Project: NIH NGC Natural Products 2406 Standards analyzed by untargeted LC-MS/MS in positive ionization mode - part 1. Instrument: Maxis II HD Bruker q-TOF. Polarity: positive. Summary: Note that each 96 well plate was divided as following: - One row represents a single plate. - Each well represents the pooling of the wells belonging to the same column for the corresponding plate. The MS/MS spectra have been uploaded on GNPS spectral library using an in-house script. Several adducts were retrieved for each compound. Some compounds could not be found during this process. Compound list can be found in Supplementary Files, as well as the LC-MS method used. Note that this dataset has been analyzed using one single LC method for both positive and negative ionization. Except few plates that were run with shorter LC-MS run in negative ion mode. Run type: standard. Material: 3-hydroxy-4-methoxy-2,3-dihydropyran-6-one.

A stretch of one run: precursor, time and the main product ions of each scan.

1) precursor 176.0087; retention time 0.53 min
[
[69.9865, 0.078]
[76.9991, 0.099]
[86.0033, 0.525]
[86.1041, 0.067]
[86.9906, 0.100]
[87.9996, 0.059]
[95.0085, 1.000]
[102.9529, 0.124]
[104.0154, 0.164]
[105.0110, 0.059]
[107.0003, 0.114]
[116.0058, 0.200]
[125.0141, 0.188]
[146.0076, 0.170]
]

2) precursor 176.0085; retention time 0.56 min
[
[74.9840, 0.061]
[77.9841, 0.082]
[86.0036, 0.198]
[86.9943, 0.073]
[87.9980, 0.068]
[88.9354, 0.064]
[95.0079, 1.000]
[95.9993, 0.052]
[104.0125, 0.550]
[106.9980, 0.069]
[116.0064, 0.192]
[146.0069, 0.127]
]

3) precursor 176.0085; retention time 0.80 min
[
[76.9966, 0.090]
[77.9863, 0.044]
[79.0445, 0.045]
[86.0020, 0.555]
[86.9965, 0.091]
[95.0070, 1.000]
[104.0142, 0.199]
[107.0002, 0.050]
[109.0014, 0.084]
[110.9850, 0.049]
[116.0048, 0.232]
[125.0104, 0.082]
[126.9816, 0.040]
]

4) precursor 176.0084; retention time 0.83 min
[
[69.9826, 0.124]
[76.9935, 0.164]
[86.9917, 0.323]
[95.0083, 1.000]
[95.9996, 0.106]
[103.9874, 0.073]
[104.0136, 0.665]
[108.9971, 0.097]
[116.0053, 0.942]
[117.0051, 0.101]
[118.0005, 0.126]
[134.0144, 0.089]
[136.9965, 0.096]
[146.0849, 0.096]
]

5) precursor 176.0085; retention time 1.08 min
[
[76.9977, 0.074]
[86.0041, 0.799]
[86.9956, 0.161]
[94.9162, 0.090]
[95.0101, 1.000]
[95.1217, 0.076]
[95.9969, 0.152]
[97.0006, 0.069]
[103.9933, 0.079]
[104.0156, 0.335]
[108.0164, 0.068]
[116.0085, 0.369]
[137.0014, 0.097]
[146.0033, 0.074]
]

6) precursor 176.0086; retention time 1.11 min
[
[76.9973, 0.124]
[86.0026, 0.684]
[91.1258, 0.108]
[94.9344, 0.075]
[95.0082, 1.000]
[96.0054, 0.264]
[104.0155, 0.544]
[108.9917, 0.100]
[116.0050, 0.727]
[118.9917, 0.084]
[120.0058, 0.106]
[125.0103, 0.270]
[134.9790, 0.054]
[146.0089, 0.172]
]

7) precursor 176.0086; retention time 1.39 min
[
[76.9991, 0.121]
[82.9689, 0.122]
[86.0032, 0.369]
[86.9937, 0.124]
[95.0088, 1.000]
[95.9957, 0.053]
[97.9944, 0.053]
[104.0162, 0.281]
[106.9970, 0.110]
[116.0068, 0.603]
[118.9495, 0.053]
[124.9920, 0.046]
[125.0113, 0.157]
[146.0046, 0.130]
]

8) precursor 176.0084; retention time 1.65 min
[
[76.9989, 0.049]
[81.9974, 0.065]
[86.0054, 0.352]
[86.9933, 0.143]
[90.0005, 0.051]
[95.0091, 1.000]
[104.0148, 0.431]
[107.0000, 0.216]
[116.0052, 0.486]
[117.9930, 0.062]
[120.9489, 0.055]
[125.0108, 0.064]
[146.0083, 0.054]
[147.0069, 0.057]
]

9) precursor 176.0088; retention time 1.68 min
[
[72.9892, 0.055]
[74.0107, 0.070]
[76.9977, 0.149]
[86.0037, 0.496]
[86.9932, 0.211]
[95.0106, 1.000]
[95.9991, 0.080]
[97.9969, 0.072]
[104.0135, 0.411]
[106.9997, 0.109]
[116.0063, 0.405]
[118.9825, 0.058]
[125.0109, 0.121]
[146.0101, 0.113]
]

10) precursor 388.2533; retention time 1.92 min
[
[89.0602, 0.373]
[133.0858, 1.000]
[144.9503, 0.101]
[154.9384, 0.132]
[177.1160, 0.155]
[188.9634, 0.087]
[190.9663, 0.108]
[195.1276, 0.129]
[213.9840, 0.079]
[223.1563, 0.083]
[265.0422, 0.082]
[283.1757, 0.136]
[327.2025, 0.112]
[371.2342, 0.498]
]

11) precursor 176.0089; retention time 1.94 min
[
[76.9972, 0.134]
[77.9827, 0.084]
[86.0050, 0.350]
[86.9929, 0.434]
[95.0086, 1.000]
[95.9995, 0.199]
[98.0027, 0.071]
[100.9830, 0.079]
[104.0134, 0.385]
[107.0044, 0.065]
[108.0103, 0.062]
[116.0072, 0.376]
[125.0133, 0.092]
[146.0073, 0.166]
]

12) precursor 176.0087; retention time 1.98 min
[
[76.9967, 0.173]
[86.0034, 0.784]
[86.9919, 0.049]
[95.0083, 1.000]
[95.9931, 0.089]
[96.9968, 0.065]
[104.0135, 0.388]
[105.0106, 0.055]
[116.0057, 0.485]
[118.0262, 0.051]
[120.9606, 0.071]
[125.0177, 0.072]
[146.0081, 0.221]
]

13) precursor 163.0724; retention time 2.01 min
[
[79.0202, 0.469]
[85.0578, 1.000]
[86.0602, 0.048]
]

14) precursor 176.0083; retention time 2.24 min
[
[76.9999, 0.199]
[77.9879, 0.064]
[83.0330, 0.061]
[85.9690, 0.060]
[86.0033, 0.697]
[86.9929, 0.149]
[94.9447, 0.099]
[95.0094, 1.000]
[96.0088, 0.098]
[104.0157, 0.567]
[107.0030, 0.156]
[115.0700, 0.061]
[116.0072, 0.743]
[146.0117, 0.068]
]

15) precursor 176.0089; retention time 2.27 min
[
[76.9975, 0.206]
[77.9896, 0.064]
[86.0035, 0.323]
[86.9931, 0.090]
[94.8814, 0.058]
[94.9740, 0.068]
[95.0096, 1.000]
[95.9984, 0.138]
[104.0138, 0.603]
[106.9998, 0.175]
[109.9873, 0.081]
[116.0040, 0.332]
[125.0105, 0.109]
[146.0061, 0.190]
]

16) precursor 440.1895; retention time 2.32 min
[
[93.0731, 0.204]
[97.0281, 0.210]
[99.0399, 0.193]
[107.0493, 0.310]
[107.0873, 0.174]
[117.0714, 0.384]
[119.0582, 0.190]
[125.0212, 0.172]
[143.0335, 0.176]
[153.0572, 0.947]
[163.0760, 0.654]
[179.0692, 0.184]
[181.0881, 0.293]
[225.0738, 1.000]
]

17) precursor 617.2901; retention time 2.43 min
[
[303.1212, 0.113]
[337.1631, 1.000]
[338.1668, 0.117]
]

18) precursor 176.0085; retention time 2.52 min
[
[86.0029, 0.357]
[95.0098, 1.000]
[96.0076, 0.066]
[104.0131, 0.314]
[116.0050, 0.229]
[125.0119, 0.086]
[146.0087, 0.177]
]

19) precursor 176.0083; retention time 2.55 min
[
[76.9987, 0.133]
[77.9874, 0.094]
[78.9954, 0.048]
[86.0032, 0.414]
[86.9945, 0.181]
[95.0090, 1.000]
[96.0007, 0.057]
[104.0150, 0.201]
[106.9999, 0.048]
[109.9829, 0.041]
[116.0068, 0.413]
[125.0103, 0.194]
[146.0064, 0.105]
]

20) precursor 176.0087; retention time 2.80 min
[
[77.0003, 0.071]
[86.0040, 0.222]
[86.9953, 0.151]
[95.0100, 1.000]
[96.0069, 0.145]
[99.0101, 0.099]
[104.0139, 0.324]
[106.9983, 0.072]
[116.0057, 0.359]
[125.0109, 0.083]
[137.0003, 0.040]
[146.0102, 0.190]
]

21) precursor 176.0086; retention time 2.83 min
[
[69.9826, 0.043]
[77.9878, 0.042]
[86.0032, 0.406]
[95.0099, 1.000]
[96.0058, 0.119]
[97.9976, 0.090]
[104.0144, 0.214]
[106.9999, 0.082]
[107.9948, 0.041]
[116.0060, 0.120]
[125.0124, 0.179]
[146.0087, 0.098]
]

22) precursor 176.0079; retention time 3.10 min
[
[72.9965, 0.090]
[77.0001, 0.234]
[86.0069, 0.378]
[86.9960, 0.179]
[95.0097, 1.000]
[96.0017, 0.193]
[96.9974, 0.078]
[104.0163, 0.754]
[107.0019, 0.072]
[116.0054, 0.317]
[116.9983, 0.099]
[125.0130, 0.192]
[137.0050, 0.173]
[146.0081, 0.386]
]

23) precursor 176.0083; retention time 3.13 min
[
[76.9959, 0.284]
[77.9826, 0.074]
[86.0045, 0.467]
[86.0324, 0.095]
[86.9990, 0.170]
[87.9916, 0.052]
[95.0092, 1.000]
[96.0069, 0.156]
[104.0152, 0.461]
[107.0024, 0.103]
[108.9883, 0.055]
[116.0058, 0.815]
[137.0038, 0.078]
[146.0097, 0.236]
]

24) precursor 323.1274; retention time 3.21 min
[
[93.0349, 0.108]
[121.0305, 0.155]
[122.0372, 0.101]
[145.0302, 0.119]
[149.0250, 0.132]
[167.0354, 0.120]
[197.0615, 0.054]
[211.0777, 0.050]
[239.0725, 0.241]
[240.0795, 0.211]
[267.0682, 0.957]
[268.0743, 0.414]
[279.0668, 0.134]
[323.1317, 1.000]
]

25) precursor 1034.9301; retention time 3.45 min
[
[121.0300, 0.130]
[307.1358, 0.129]
[339.1622, 0.189]
[343.1115, 0.148]
[358.1365, 1.000]
[359.1350, 0.102]
[361.1445, 0.404]
[395.1169, 0.103]
[413.1306, 0.152]
[527.2141, 0.550]
[527.7155, 0.454]
[528.2188, 0.180]
[696.2921, 0.225]
[696.7943, 0.226]
]

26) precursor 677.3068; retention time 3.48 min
[
[121.0297, 0.717]
[122.0321, 0.160]
[271.0967, 0.061]
[297.1527, 0.113]
[339.1609, 1.000]
[340.1683, 0.126]
]

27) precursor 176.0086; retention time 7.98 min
[
[76.9984, 0.137]
[86.0036, 0.429]
[86.9952, 0.091]
[95.0091, 1.000]
[96.0002, 0.128]
[97.0050, 0.051]
[104.0143, 0.306]
[107.0009, 0.218]
[116.0060, 0.372]
[125.0094, 0.099]
[137.0040, 0.049]
[146.0085, 0.127]
]

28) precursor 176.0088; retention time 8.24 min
[
[76.9981, 0.088]
[86.0041, 0.306]
[86.9920, 0.051]
[95.0099, 1.000]
[104.0147, 0.224]
[116.0059, 0.190]
[146.0088, 0.107]
]

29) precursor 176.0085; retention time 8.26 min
[
[69.9903, 0.056]
[76.9985, 0.193]
[77.9889, 0.045]
[86.0047, 0.389]
[94.9375, 0.048]
[95.0093, 1.000]
[96.9978, 0.040]
[99.0055, 0.052]
[104.0135, 0.385]
[106.9996, 0.092]
[116.0065, 0.080]
[125.0080, 0.097]
[146.0081, 0.193]
]
